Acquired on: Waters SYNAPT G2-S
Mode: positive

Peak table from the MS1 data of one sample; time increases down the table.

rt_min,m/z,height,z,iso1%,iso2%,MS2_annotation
10.63,262.128,1.4e4,-,-,-,
10.63,252.144,1.2e4,-,-,-,
10.63,217.155,9.3e3,1,15,-,
10.63,233.149,7.4e3,-,-,-,
10.63,128.954,6.7e3,-,-,-,
10.63,144.928,2.6e3,-,-,-,
10.68,258.110,2.5e5,1,8,1,C8H21NO6P+
10.68,280.092,1.5e5,1,9,-,
10.68,104.107,1.3e5,1,5,-,
10.68,221.018,5.1e4,-,-,-,
10.68,184.073,1.0e4,-,-,-,
10.68,342.113,6.1e3,-,-,-,
10.68,159.077,5.5e3,-,-,-,
10.68,203.139,3.6e3,-,-,-,
10.68,217.105,2.9e3,-,-,-,
10.68,113.071,2.3e3,-,-,-,
10.68,125.000,2.2e3,-,-,-,
10.68,198.974,2.0e3,-,-,-,
10.76,365.104,2.2e5,1,12,3,
10.76,296.065,1.6e4,-,-,-,
10.76,145.050,1.1e4,-,-,-,
10.76,381.078,1.1e4,1,15,-,
10.76,267.045,1.1e4,-,-,-,
10.76,325.112,8.5e3,1,17,-,
10.76,163.060,6.1e3,-,-,-,
10.76,290.182,3.2e3,-,-,-,
10.76,127.039,3.1e3,-,-,-,
10.76,289.027,2.7e3,-,-,-,
10.76,245.063,2.3e3,-,-,-,
10.76,360.149,2.1e3,-,-,-,
10.76,485.127,2.0e3,-,-,-,
10.82,276.191,3.7e3,-,-,-,
10.90,306.154,4.2e4,1,14,-,
10.90,369.212,2.2e4,1,21,5,
10.90,357.212,1.5e4,1,19,-,
10.90,189.123,1.5e4,-,-,-,
10.90,129.103,8.2e3,-,-,-,
10.90,164.921,5.0e3,-,-,-,
10.90,361.207,4.7e3,1,17,-,
10.90,240.232,4.3e3,-,-,-,
10.90,130.087,2.6e3,-,-,-,
10.90,229.118,2.1e3,-,-,-,
10.96,349.099,2.9e4,-,-,-,
10.96,305.110,2.9e4,1,15,5,
10.96,350.180,1.2e4,1,19,-,
10.96,241.031,3.9e3,-,-,-,
10.96,186.106,2.5e3,-,-,-,
10.96,351.096,2.4e3,-,-,-,
10.96,263.012,2.3e3,-,-,-,
10.96,297.144,2.2e3,1,23,-,
11.04,304.161,7.1e3,1,20,-,
11.04,344.146,5.4e3,-,-,-,
11.04,260.171,4.7e3,-,-,-,
11.10,261.144,1.4e5,-,-,-,
11.10,310.175,4.4e3,1,17,-,
11.10,836.234,2.7e3,-,-,-,
11.16,348.070,3.8e4,-,-,-,
11.16,136.062,1.4e4,-,-,-,
11.24,762.216,2.9e3,1,48,-,
11.30,478.106,1.1e4,-,-,-,
11.30,380.130,3.2e3,-,-,-,
11.38,401.213,5.7e3,1,25,-,
11.38,198.089,4.5e3,-,-,-,
11.38,100.113,4.1e3,-,-,-,
11.63,784.439,3.7e3,-,-,-,
11.63,586.174,3.4e3,-,-,-,
11.71,156.102,2.6e3,-,-,-,
11.91,427.094,8.7e3,-,-,-,
11.91,298.052,8.0e3,-,-,-,
11.99,664.169,6.9e3,1,26,-,
12.46,325.112,9.2e3,-,-,-,
12.46,145.050,3.7e3,-,-,-,
12.46,163.060,3.1e3,-,-,-,
12.52,543.130,1.6e4,1,20,-,
12.52,527.157,1.5e4,1,19,-,
12.52,613.157,1.3e4,-,-,-,
12.93,184.074,1.1e5,1,5,-,
12.93,262.050,1.0e4,-,-,-,
12.93,125.001,6.0e3,-,-,-,
12.93,286.087,5.0e3,-,-,-,
13.13,209.154,4.4e3,-,-,-,
13.99,198.972,2.1e3,-,-,-,
14.13,138.952,2.5e3,-,-,-,
14.13,180.998,2.5e3,-,-,-,
14.21,150.113,2.0e3,-,-,-,
14.34,203.150,2.5e4,1,9,4,
14.46,170.978,3.4e3,-,-,-,
14.46,140.967,2.3e3,-,-,-,
14.54,246.181,6.2e4,1,12,1,
14.54,162.988,2.3e3,-,-,-,
14.54,100.076,2.2e3,-,-,-,
14.68,266.160,8.2e3,1,11,-,
14.81,177.003,2.5e3,-,-,-,
14.87,297.022,5.3e3,-,-,-,
14.93,156.962,7.2e3,-,-,-,
15.01,205.035,4.6e3,1,23,-,
15.01,417.045,3.0e3,1,28,-,
15.01,401.071,3.0e3,1,24,-,
15.07,263.037,9.1e3,1,18,9,
15.15,357.249,3.3e3,1,19,-,
